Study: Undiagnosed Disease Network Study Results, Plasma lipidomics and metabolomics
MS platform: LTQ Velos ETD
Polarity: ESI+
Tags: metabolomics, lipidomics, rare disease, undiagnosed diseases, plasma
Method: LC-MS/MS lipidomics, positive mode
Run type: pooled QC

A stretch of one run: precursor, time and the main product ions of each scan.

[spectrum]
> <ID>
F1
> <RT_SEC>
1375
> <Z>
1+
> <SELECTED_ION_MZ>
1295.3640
Peak m/z;Rel. Int.
283.1617;0.17
317.1811;0.16
341.9562;0.12
355.2009;0.61
369.2204;0.14
427.1819;0.13
429.1266;0.70
430.2551;0.16
445.2661;0.14
503.4063;0.70
589.2561;0.19
621.1490;0.17
686.4406;0.13
725.6060;0.10
748.4380;0.12
770.7757;0.12
771.8720;0.09
796.7883;0.16
798.9489;0.18
855.7404;0.33
859.3886;0.19
869.7205;0.22
874.1472;0.16
968.8876;0.43
1022.4779;0.30
1038.4274;0.20
1052.7468;0.16
1095.7939;0.11
1114.2150;0.20
1162.7152;0.17
1244.5562;0.26
1259.0850;1.00
1259.9272;0.56
1260.5563;0.88
1270.0723;0.36
1278.1461;0.29

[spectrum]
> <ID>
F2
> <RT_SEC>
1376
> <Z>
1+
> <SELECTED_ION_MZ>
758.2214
Peak m/z;Rel. Int.
147.0659;0.17
149.0450;0.63
167.0555;0.08
184.0735;0.20
207.0324;0.09
209.0112;0.02
221.0847;0.46
223.0624;0.04
225.0432;0.31
239.0950;0.16
266.9996;0.06
281.0513;1.00
285.0099;0.16
295.1060;0.03
299.0620;0.75
324.9859;0.04
326.9660;0.11
341.0182;0.68
344.9767;0.19
355.0704;0.45
359.0289;0.55
400.9849;0.05
415.0371;0.50
429.0893;0.13
460.9489;0.03
475.0063;0.05

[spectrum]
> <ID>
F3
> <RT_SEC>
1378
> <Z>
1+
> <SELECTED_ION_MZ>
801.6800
Peak m/z;Rel. Int.
184.0464;1.00
185.0262;0.20
186.1198;0.04
782.7273;0.08
783.7095;0.10

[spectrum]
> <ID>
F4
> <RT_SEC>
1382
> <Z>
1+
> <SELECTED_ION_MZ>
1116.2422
Peak m/z;Rel. Int.
250.2535;0.13
262.2531;1.00
263.2560;0.07
264.2687;0.17
280.2638;0.15
368.3889;0.03
612.6121;0.03
614.6279;0.06
630.6225;0.04

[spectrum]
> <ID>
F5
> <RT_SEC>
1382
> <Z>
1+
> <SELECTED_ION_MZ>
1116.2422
Peak m/z;Rel. Int.
262.1974;0.27
263.3175;0.03
264.2722;0.05
600.5946;0.02
601.7008;0.03
612.6551;0.68
613.6404;0.24
614.6469;0.09
615.6974;0.03
630.6664;1.00
631.6746;0.31
792.7335;0.18
793.8260;0.06
954.8005;0.45
955.8818;0.19
980.1412;0.05
994.1985;0.19
1009.3881;0.07
1010.3383;0.17
1067.2909;0.02
1068.2014;0.11
1082.1912;0.10
1084.2534;0.05
1099.2562;0.06
1100.2169;0.24

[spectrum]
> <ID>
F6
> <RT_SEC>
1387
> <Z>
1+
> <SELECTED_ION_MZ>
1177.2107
Peak m/z;Rel. Int.
371.3770;0.30
581.5317;0.06
685.5646;0.31
719.6879;0.42
824.7580;0.08
860.9207;0.13
876.3597;0.26
889.7579;0.17
952.0192;0.16
957.1796;0.34
963.7174;0.29
994.8964;0.39
995.8434;0.16
1006.0182;0.14
1047.8336;0.24
1053.9390;0.28
1072.8380;0.14
1088.1748;0.12
1102.7748;0.36
1118.4884;0.41
1119.9757;0.61
1135.0645;0.16
1143.0228;0.15
1146.2426;0.30
1148.8242;0.66
1160.2532;1.00
1161.2306;0.69

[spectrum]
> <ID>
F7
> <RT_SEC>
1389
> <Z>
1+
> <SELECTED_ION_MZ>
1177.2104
Peak m/z;Rel. Int.
309.2715;0.10
490.0306;0.19
538.1985;0.11
574.3998;0.17
600.3370;0.14
686.0700;0.52
747.8352;0.10
749.5844;0.10
792.7264;0.15
798.5042;0.12
799.7582;0.20
841.9282;0.13
846.7802;0.12
903.0859;0.13
904.6643;0.13
921.8234;0.10
951.7834;0.13
962.8641;0.10
981.5860;0.13
997.2841;0.10
1004.4298;0.11
1006.9644;0.12
1011.1009;0.12
1012.8055;0.13
1040.9362;0.49
1049.4885;0.16
1060.4343;0.21
1087.6832;0.12
1090.7047;0.20
1092.0817;0.12
1117.9371;0.16
1130.2577;0.10
1132.8673;0.16
1134.7019;0.39
1159.0254;0.55
1160.0057;1.00

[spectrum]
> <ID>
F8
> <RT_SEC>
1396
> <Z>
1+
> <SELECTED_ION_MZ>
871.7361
Peak m/z;Rel. Int.
269.0135;0.02
325.0330;0.02
339.2788;0.02
440.3251;0.04
443.3120;0.03
487.8339;0.02
500.4012;0.03
556.4849;0.02
599.7349;0.03
613.7587;0.07
619.4228;0.04
625.2587;0.03
632.1816;0.04
686.5398;0.04
687.5837;0.15
688.5779;1.00
689.6502;0.20
713.6938;0.06
724.0229;0.04
742.6017;0.03
743.7583;0.03
779.6062;0.05
786.5671;0.04
787.6680;0.05
808.6108;0.04
809.8378;0.03
812.0872;0.20
812.7439;0.53
813.5266;0.84
818.7697;0.03
836.8267;0.02
840.0762;0.04
845.2831;0.06
853.7026;0.29
854.5747;0.07
871.7236;0.79

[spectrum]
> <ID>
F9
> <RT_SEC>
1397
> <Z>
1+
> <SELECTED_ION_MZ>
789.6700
Peak m/z;Rel. Int.
184.0669;1.00
185.0752;0.17
186.0528;0.02
770.7535;0.15
771.8096;0.08

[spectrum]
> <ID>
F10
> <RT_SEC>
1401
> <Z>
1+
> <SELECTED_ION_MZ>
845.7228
Peak m/z;Rel. Int.
184.0759;0.21
185.1176;0.04
460.4680;0.11
461.3356;0.04
465.4407;0.06
507.6920;0.05
521.6339;0.07
530.6710;0.20
531.4696;0.06
543.1105;0.06
601.6198;0.04
607.3613;0.23
612.7050;0.08
623.0299;0.05
630.7294;0.32
631.6971;0.38
632.8959;0.03
639.4661;0.04
656.8481;0.03
662.5021;0.07
754.0345;0.11
754.7391;0.06
757.1208;0.09
786.7299;0.06
787.7716;0.13
798.0240;0.03
806.7863;0.11
807.6732;0.07
808.4320;0.04
809.8005;0.03
814.9990;0.04
816.0092;0.63
816.8412;0.36
827.7834;0.43
836.5144;1.00
837.3802;0.49

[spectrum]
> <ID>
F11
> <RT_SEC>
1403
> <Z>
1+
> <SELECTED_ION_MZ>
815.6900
Peak m/z;Rel. Int.
184.0511;1.00
185.0436;0.26
186.1101;0.09
797.7748;0.30
806.9913;0.02

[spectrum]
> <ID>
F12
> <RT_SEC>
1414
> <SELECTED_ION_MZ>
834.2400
Peak m/z;Rel. Int.
147.0659;0.07
149.0450;0.28
207.0333;0.04
221.0846;0.48
222.0856;0.11
223.0806;0.10
225.0435;0.14
239.0952;0.16
240.0959;0.04
266.9989;0.05
281.0512;0.40
282.0520;0.14
283.0486;0.16
285.0098;0.11
287.0076;0.04
299.0620;0.31
300.0627;0.13
301.0597;0.09
341.0179;0.17
342.0183;0.07
343.0155;0.11
355.0704;1.00
356.0712;0.50
357.0681;0.70
359.0294;0.14
360.0287;0.06
361.0258;0.08
400.9839;0.05
402.9830;0.05
415.0367;0.19
416.0368;0.10
417.0353;0.17
429.0878;0.07
430.0900;0.04
431.0869;0.09
491.0528;0.04

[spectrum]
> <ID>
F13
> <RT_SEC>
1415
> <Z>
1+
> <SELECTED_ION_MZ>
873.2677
Peak m/z;Rel. Int.
395.4012;0.03
487.3870;0.03
526.2919;0.04
541.4512;0.03
572.6803;0.04
595.6623;0.03
600.7338;0.03
616.9226;0.06
635.6793;0.03
688.6071;0.05
689.6660;0.19
690.6720;0.08
691.5371;0.03
710.7560;0.07
711.7385;0.06
731.6756;0.04
743.5980;0.04
773.5646;0.03
785.9020;0.02
792.0337;0.02
813.6119;1.00
814.6849;0.50
815.6822;0.05
828.4173;0.02
829.4844;0.05
835.7703;0.03
836.7715;0.03
837.8832;0.04
839.8075;0.03
841.2350;0.05
842.9646;0.04
843.8215;0.19
854.7670;0.14
855.6945;0.21
856.6141;0.08
863.9441;0.04

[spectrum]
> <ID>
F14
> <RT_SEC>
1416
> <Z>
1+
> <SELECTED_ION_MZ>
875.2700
Peak m/z;Rel. Int.
184.0560;0.61
311.0110;0.06
334.3221;0.11
411.4272;0.09
419.4324;0.09
434.2292;0.06
487.4054;0.06
523.8085;0.06
531.3231;0.09
575.5673;0.07
580.8182;0.06
587.4485;0.08
601.4962;0.03
604.4611;0.09
639.5078;0.09
691.5916;0.05
692.7338;0.05
703.6991;0.13
727.5031;0.07
743.5533;0.06
744.6718;0.08
780.9033;0.06
785.6594;0.05
796.0139;0.13
809.8286;0.03
815.7628;1.00
816.7284;0.79
821.7927;0.07
831.2141;0.05
835.8210;0.12
836.8392;0.07
838.0558;0.11
844.7563;0.17
845.9560;0.29
850.8987;0.02
857.7581;0.31

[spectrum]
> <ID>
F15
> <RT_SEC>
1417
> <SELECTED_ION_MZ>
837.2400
Peak m/z;Rel. Int.
146.9820;0.11
184.0734;0.04
356.0710;0.03
357.0674;0.04
358.0678;0.03
359.0652;0.02
631.6221;0.02
652.6006;0.13
653.6046;1.00
654.6163;0.26
776.5938;0.05
777.5969;0.82
778.6073;0.30

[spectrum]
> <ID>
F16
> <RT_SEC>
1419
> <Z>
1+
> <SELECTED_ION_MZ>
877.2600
Peak m/z;Rel. Int.
184.1409;0.84
369.4070;0.06
424.4293;0.07
530.2682;0.07
544.3198;0.13
554.5294;0.06
555.4797;0.16
574.3935;0.06
577.6669;0.29
603.6300;0.08
621.7756;0.06
637.6057;0.13
693.7542;0.08
694.7521;0.12
735.7767;0.10
747.5417;0.14
789.5546;0.11
792.7424;0.10
800.7983;0.08
816.8124;0.07
817.8226;1.00
818.6506;0.66
825.8467;0.06
831.5748;0.08
837.8489;0.09
838.7939;0.07
839.7830;0.10
840.7994;0.08
841.9838;0.17
842.8552;0.07
858.9225;0.09
859.8105;0.46
860.9154;0.13
864.2340;0.16
868.0819;0.10
869.1874;0.17

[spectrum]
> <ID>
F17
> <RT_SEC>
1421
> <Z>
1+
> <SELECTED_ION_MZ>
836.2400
Peak m/z;Rel. Int.
146.9822;0.12
147.0661;0.05
149.0451;0.20
184.0724;0.06
221.0847;0.26
222.0852;0.06
223.0804;0.10
225.0423;0.04
239.0959;0.04
281.0510;0.17
282.0511;0.06
283.0486;0.13
284.0526;0.04
285.0089;0.05
287.0061;0.05
299.0619;0.08
300.0640;0.06
301.0597;0.10
341.0187;0.06
342.0154;0.04
343.0172;0.07
344.0175;0.05
355.0685;0.17
356.0717;0.15
357.0686;0.38
358.0685;0.11
359.0658;0.11
360.0322;0.04
361.0278;0.06
402.9832;0.04
417.0364;0.09
418.0334;0.04
652.6005;1.00
653.6052;0.40
776.5948;0.41
777.5985;0.14

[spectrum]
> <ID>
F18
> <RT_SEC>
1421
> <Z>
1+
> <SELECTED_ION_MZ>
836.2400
Peak m/z;Rel. Int.
269.0746;0.03
281.0555;0.05
282.1667;0.04
283.0300;0.07
301.0906;0.02
355.0948;0.18
356.1014;0.19
357.1229;0.39
358.1690;0.15
359.1144;0.10
431.2305;0.06
432.1597;0.03
505.1310;0.05
506.1837;0.04
507.2401;0.05
580.2635;0.02
581.2446;0.02
652.7036;0.04
653.8286;0.04
776.7183;1.00
777.7279;0.58
819.2712;0.06

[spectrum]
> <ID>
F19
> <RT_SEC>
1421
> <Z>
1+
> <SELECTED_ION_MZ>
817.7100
Peak m/z;Rel. Int.
184.0398;1.00
185.0104;0.28
186.0790;0.10
774.6957;0.03
799.7499;0.15

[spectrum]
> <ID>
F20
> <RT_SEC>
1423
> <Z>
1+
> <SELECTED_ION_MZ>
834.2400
Peak m/z;Rel. Int.
124.9993;0.04
147.0659;0.05
149.0450;0.25
184.0735;1.00
186.8053;0.03
221.0847;0.25
222.0841;0.07
223.0802;0.05
225.0438;0.09
239.0948;0.08
266.9989;0.05
268.7657;0.03
274.7900;0.02
281.0515;0.23
282.0505;0.08
283.0480;0.09
285.0104;0.08
286.0111;0.04
287.0064;0.04
299.0621;0.14
300.0607;0.07
301.0584;0.09
341.0183;0.10
342.0158;0.05
343.0154;0.06
344.9764;0.03
355.0707;0.48
356.0703;0.21
357.0679;0.28
359.0274;0.09
361.0259;0.04
400.9858;0.04
402.9863;0.04
415.0376;0.07
417.0327;0.09
738.0284;0.03

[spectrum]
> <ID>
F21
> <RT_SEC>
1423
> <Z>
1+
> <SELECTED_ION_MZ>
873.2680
Peak m/z;Rel. Int.
187.1682;0.05
351.2264;0.10
427.4339;0.10
471.5520;0.05
513.9929;0.06
537.4677;0.06
541.3101;0.05
553.4439;0.10
566.1815;0.07
573.3917;0.10
574.5239;0.07
599.4793;0.09
627.6700;0.08
673.7088;0.10
688.8381;0.09
689.8646;0.07
690.7226;0.16
710.4596;0.17
711.5748;0.10
743.6919;0.12
784.6387;0.06
794.3257;0.08
797.6262;0.10
812.8458;0.39
813.6697;1.00
814.7417;0.66
827.3116;0.18
829.7380;0.09
830.6948;0.06
836.7552;0.09
837.8883;0.06
838.8906;0.10
843.4191;0.16
854.9921;0.23
855.8289;0.38
856.5943;0.14

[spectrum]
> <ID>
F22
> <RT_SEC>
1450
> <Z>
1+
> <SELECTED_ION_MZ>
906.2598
Peak m/z;Rel. Int.
147.0660;0.11
149.0453;0.43
167.0557;0.06
184.0738;0.11
207.0328;0.11
209.0114;0.02
221.0850;0.66
225.0436;0.37
239.0955;0.22
266.9998;0.13
281.0517;0.48
285.0103;0.27
295.1033;0.04
299.0625;0.34
324.9878;0.03
326.9660;0.05
341.0187;0.75
344.9776;0.07
355.0710;1.00
359.0293;0.62
400.9860;0.18
415.0378;0.19
418.9964;0.05
429.0898;0.33
475.0033;0.06
489.0562;0.03

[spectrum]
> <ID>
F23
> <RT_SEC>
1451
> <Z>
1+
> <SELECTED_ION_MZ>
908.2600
Peak m/z;Rel. Int.
147.0657;0.19
149.0451;0.73
167.0563;0.09
207.0322;0.16
221.0847;1.00
222.0849;0.20
223.0810;0.20
225.0434;0.45
226.0428;0.10
239.0956;0.29
267.0006;0.12
281.0515;0.58
282.0521;0.16
283.0489;0.20
285.0099;0.29
286.0091;0.11
287.0077;0.09
299.0623;0.47
300.0629;0.11
301.0578;0.13
341.0184;0.80
342.0183;0.37
343.0166;0.41
355.0709;0.97
356.0710;0.48
357.0687;0.53
359.0290;0.62
360.0293;0.32
361.0262;0.29
400.9855;0.11
402.9846;0.10
415.0365;0.15
417.0341;0.13
429.0888;0.28
430.0913;0.15
431.0876;0.23

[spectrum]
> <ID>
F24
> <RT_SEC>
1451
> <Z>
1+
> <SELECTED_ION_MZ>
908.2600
Peak m/z;Rel. Int.
221.0731;0.03
223.1489;0.02
267.0125;0.07
269.0631;0.03
281.0480;0.13
282.0824;0.05
283.0267;0.03
285.0280;0.03
295.1148;0.02
299.0662;0.04
341.0145;0.17
342.0165;0.08
343.0206;0.16
355.0674;0.63
356.0692;0.32
357.0485;0.35
359.0156;0.04
361.0507;0.02
429.0714;1.00
430.0810;0.64
431.0795;0.96
503.0781;0.06
504.2354;0.05
505.0955;0.07
579.0823;0.02
652.2411;0.03
653.1702;0.02
889.6075;0.02
891.1773;0.17

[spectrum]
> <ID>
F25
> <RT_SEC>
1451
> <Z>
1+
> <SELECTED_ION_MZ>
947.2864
Peak m/z;Rel. Int.
396.4781;0.25
409.3707;0.29
501.2619;0.23
548.7111;0.25
575.0762;0.28
586.4417;0.25
589.6240;0.41
604.5105;0.25
641.6508;0.25
645.5805;0.37
650.5359;0.22
662.4229;0.33
665.4467;0.26
674.5766;0.21
681.6904;0.22
688.7407;0.20
695.5010;0.21
788.9816;0.26
789.9595;0.34
815.8425;0.24
826.4847;0.22
828.7149;0.21
837.7694;0.22
846.8837;0.44
864.8422;0.85
873.3448;0.28
883.7180;0.35
886.9212;0.50
887.7874;0.45
888.7890;0.49
895.9356;0.23
904.7326;0.36
911.7410;0.23
919.5905;0.25
929.0558;1.00
929.8307;1.00

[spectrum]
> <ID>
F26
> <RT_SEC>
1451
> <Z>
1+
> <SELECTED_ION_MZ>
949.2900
Peak m/z;Rel. Int.
235.2555;0.12
283.2650;0.10
333.3094;0.07
373.4446;0.11
442.2306;0.07
447.2223;0.11
464.4354;0.11
491.4787;0.09
497.9877;0.11
515.1247;0.08
603.4692;0.20
637.4495;0.07
649.5415;0.07
667.7355;0.21
716.0961;0.07
719.5731;0.11
750.5302;0.29
791.7499;0.09
815.9575;0.07
826.1941;0.28
829.0553;0.11
837.9097;0.44
843.8753;0.16
862.7414;0.15
863.8431;1.00
864.9107;0.52
888.7269;0.11
889.5217;0.11
891.9588;0.17
899.8011;0.08
905.7504;0.09
911.6340;0.21
913.7955;0.08
931.1542;0.17
931.9689;0.33
936.9460;0.12

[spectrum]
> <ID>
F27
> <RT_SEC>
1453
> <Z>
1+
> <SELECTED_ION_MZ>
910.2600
Peak m/z;Rel. Int.
221.1465;0.03
267.0430;0.05
268.9912;0.05
270.9692;0.03
281.0964;0.07
282.1149;0.08
283.0370;0.08
284.0471;0.03
285.0597;0.05
299.1125;0.02
327.1402;0.03
341.0836;0.11
342.0674;0.08
343.0678;0.15
344.0898;0.09
345.1132;0.03
355.1028;0.31
356.1065;0.27
357.0758;0.47
358.0132;0.19
359.0545;0.12
360.0641;0.04
361.1237;0.03
429.1415;0.44
430.1285;0.51
431.1002;1.00
432.0878;0.49
433.1209;0.35
504.1813;0.03
505.2040;0.06
506.0596;0.04
507.1675;0.05
579.3427;0.02
654.2582;0.03
892.5828;0.06
893.2312;0.18

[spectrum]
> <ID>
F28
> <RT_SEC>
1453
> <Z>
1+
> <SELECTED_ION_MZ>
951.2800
Peak m/z;Rel. Int.
385.4379;0.12
421.4947;0.17
492.4202;0.27
519.5264;0.11
535.5903;0.20
537.3246;0.15
548.7043;1.00
549.5312;0.24
571.4826;0.10
585.6569;0.12
619.8434;0.12
627.7409;0.10
637.6434;0.13
645.7128;0.11
696.6728;0.14
761.6443;0.33
768.7686;0.11
809.3323;0.23
863.5023;0.19
864.1101;0.35
866.1030;0.13
866.9471;0.64
869.5247;0.13
888.8652;0.24
891.0056;0.70
891.8147;0.34
892.7497;0.13
893.8157;0.41
905.7653;0.16
915.1758;0.39
922.2073;0.21
931.6445;0.10
933.0760;0.32
934.0164;0.99
935.0689;0.19
943.0942;0.25

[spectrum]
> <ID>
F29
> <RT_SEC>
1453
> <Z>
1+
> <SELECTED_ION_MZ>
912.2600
Peak m/z;Rel. Int.
149.0450;0.73
151.0422;0.35
184.0738;0.62
221.0847;0.86
222.0858;0.40
223.0808;0.55
225.0431;0.42
227.0395;0.39
239.0942;0.22
281.0532;0.36
282.0523;0.33
283.0500;0.41
284.0507;0.20
287.0073;0.23
301.0595;0.29
303.0578;0.18
341.0192;0.27
342.0194;0.50
343.0145;0.94
344.0195;0.37
345.0136;0.38
355.0727;0.31
356.0701;0.41
357.0699;1.00
358.0681;0.69
359.0647;0.68
360.0316;0.24
361.0256;0.65
362.0266;0.42
363.0257;0.37
402.9889;0.21
431.0879;0.29
433.0818;0.23
531.7000;0.22
589.4093;0.20
792.3411;0.20

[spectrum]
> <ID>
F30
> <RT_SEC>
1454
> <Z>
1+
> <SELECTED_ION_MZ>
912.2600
Peak m/z;Rel. Int.
221.0622;0.04
223.0949;0.04
267.0764;0.04
268.0951;0.03
268.9553;0.08
280.9931;0.07
282.0171;0.06
283.0419;0.11
284.0671;0.05
285.0270;0.06
341.0012;0.09
341.9931;0.09
343.0093;0.21
344.0599;0.13
344.9766;0.11
355.0555;0.20
356.0852;0.24
357.0491;0.49
358.0574;0.32
359.0597;0.33
360.0374;0.10
361.0265;0.06
429.0953;0.20
430.1018;0.36
431.0782;1.00
432.0727;0.84
433.0614;0.98
434.0393;0.37
435.0438;0.20
505.1945;0.05
506.1391;0.04
507.1206;0.07
508.1024;0.04
853.7029;0.13
893.9890;0.15
895.1095;0.26

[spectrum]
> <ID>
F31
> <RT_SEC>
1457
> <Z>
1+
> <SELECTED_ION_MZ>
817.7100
Peak m/z;Rel. Int.
184.0798;1.00
185.0508;0.25
186.0938;0.09
799.7632;0.26

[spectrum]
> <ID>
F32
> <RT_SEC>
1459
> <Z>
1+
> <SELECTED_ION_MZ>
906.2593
Peak m/z;Rel. Int.
125.0003;0.04
147.0658;0.09
149.0453;0.32
167.0556;0.03
184.0738;1.00
185.0776;0.09
207.0330;0.09
221.0850;0.48
225.0436;0.24
239.0957;0.16
266.9998;0.10
281.0518;0.38
285.0101;0.19
295.1033;0.03
299.0625;0.26
324.9863;0.03
326.9665;0.04
341.0187;0.55
344.9777;0.05
355.0709;0.71
359.0293;0.43
400.9860;0.14
415.0378;0.12
418.9974;0.03
429.0897;0.23
475.0060;0.03
489.0531;0.03

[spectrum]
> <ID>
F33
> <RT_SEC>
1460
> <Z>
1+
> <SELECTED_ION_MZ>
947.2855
Peak m/z;Rel. Int.
708.5525;0.02
814.6011;0.02
815.8280;1.00
816.9271;0.05
837.8002;0.05
886.8795;0.03
888.9904;0.03
928.9876;0.03
929.8990;0.03
930.8733;0.02

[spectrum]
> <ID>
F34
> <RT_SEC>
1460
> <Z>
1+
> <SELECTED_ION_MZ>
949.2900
Peak m/z;Rel. Int.
390.4803;0.11
523.4142;0.18
581.7050;0.15
603.7274;0.27
604.7296;0.10
623.6179;0.09
635.4503;0.10
660.1153;0.23
691.6757;0.15
703.6507;0.09
709.4588;0.10
789.9380;0.21
796.0568;0.17
797.8517;0.11
816.8465;0.29
817.9242;1.00
818.6788;0.10
819.5761;0.19
831.8402;0.12
837.9021;0.52
838.9161;0.30
839.9396;0.13
860.9523;0.10
863.6324;0.13
865.0959;0.09
872.1219;0.11
872.8170;0.19
889.6181;0.22
890.7034;0.42
896.7959;0.11
897.8890;0.12
913.8651;0.16
917.7332;0.23
919.0897;0.22
931.5681;0.09
932.1888;0.47

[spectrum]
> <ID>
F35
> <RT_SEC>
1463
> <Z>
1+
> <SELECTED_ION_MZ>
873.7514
Peak m/z;Rel. Int.
184.1368;0.08
557.5735;0.08
575.3207;0.13
589.7301;0.12
590.6106;0.08
591.5856;0.07
599.6202;0.21
600.6097;0.14
615.6932;0.19
616.5131;0.07
629.7748;0.09
632.7107;0.10
633.5744;0.07
634.7659;0.11
635.5428;0.37
663.7244;0.08
673.0245;0.08
690.4376;0.57
711.8428;0.15
732.3295;0.08
743.5760;0.08
750.1672;0.10
773.7755;0.08
813.5228;0.17
814.7145;0.29
815.7755;0.49
816.6741;0.07
830.7242;0.10
837.8870;0.68
839.0084;0.55
843.9493;0.20
845.0922;0.21
854.2030;0.15
855.2550;0.41
855.9654;1.00
856.7637;0.58

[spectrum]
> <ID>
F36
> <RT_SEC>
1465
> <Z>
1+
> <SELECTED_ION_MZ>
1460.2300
Peak m/z;Rel. Int.
837.7050;0.16
838.8867;0.07
859.3492;0.07
872.2091;0.08
874.1106;0.07
1023.8540;0.07
1041.4496;0.08
1098.0660;0.07
1110.8055;0.12
1143.6326;0.11
1147.0768;0.13
1161.2734;0.12
1175.1390;0.20
1234.0972;0.12
1235.0692;0.32
1247.1431;0.07
1249.0190;0.20
1298.0863;0.09
1322.3856;0.29
1323.2045;1.00
1323.9470;0.09
1336.7898;0.87
1337.4503;0.37
1342.6282;0.07
1353.2141;0.37
1372.1256;0.17
1400.6700;0.11
1401.3979;0.08
1411.2275;0.88
1415.8580;0.07
1423.8890;0.11
1425.2736;0.45
1427.2100;0.47
1429.4249;0.07
1442.3484;0.20
1443.2686;0.17

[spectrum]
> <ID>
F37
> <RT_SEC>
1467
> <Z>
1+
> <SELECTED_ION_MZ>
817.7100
Peak m/z;Rel. Int.
184.0736;1.00
185.0449;0.27
186.0315;0.07
799.7384;0.29

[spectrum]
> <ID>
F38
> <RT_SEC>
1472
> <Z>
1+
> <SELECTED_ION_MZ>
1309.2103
Peak m/z;Rel. Int.
1101.2089;0.03
1115.1637;0.02
1188.2208;0.03
1189.1332;0.18
1277.0383;1.00
1277.7783;0.04
1292.3182;0.05
1293.1991;0.23

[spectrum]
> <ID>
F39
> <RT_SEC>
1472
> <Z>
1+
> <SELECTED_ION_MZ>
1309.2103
Peak m/z;Rel. Int.
1100.1927;0.03
1114.2534;0.02
1187.3029;0.04
1188.2312;0.20
1276.0984;1.00
1277.0101;0.02
1291.0142;0.02
1292.1329;0.27
1292.8246;0.02

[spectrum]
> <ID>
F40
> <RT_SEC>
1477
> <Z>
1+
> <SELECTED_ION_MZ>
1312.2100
Peak m/z;Rel. Int.
1029.0144;0.02
1103.2319;0.03
1117.1893;0.05
1189.2333;0.07
1190.2379;0.11
1191.0819;0.28
1205.2548;0.03
1279.1005;1.00
1294.4543;0.12
1295.1459;0.35
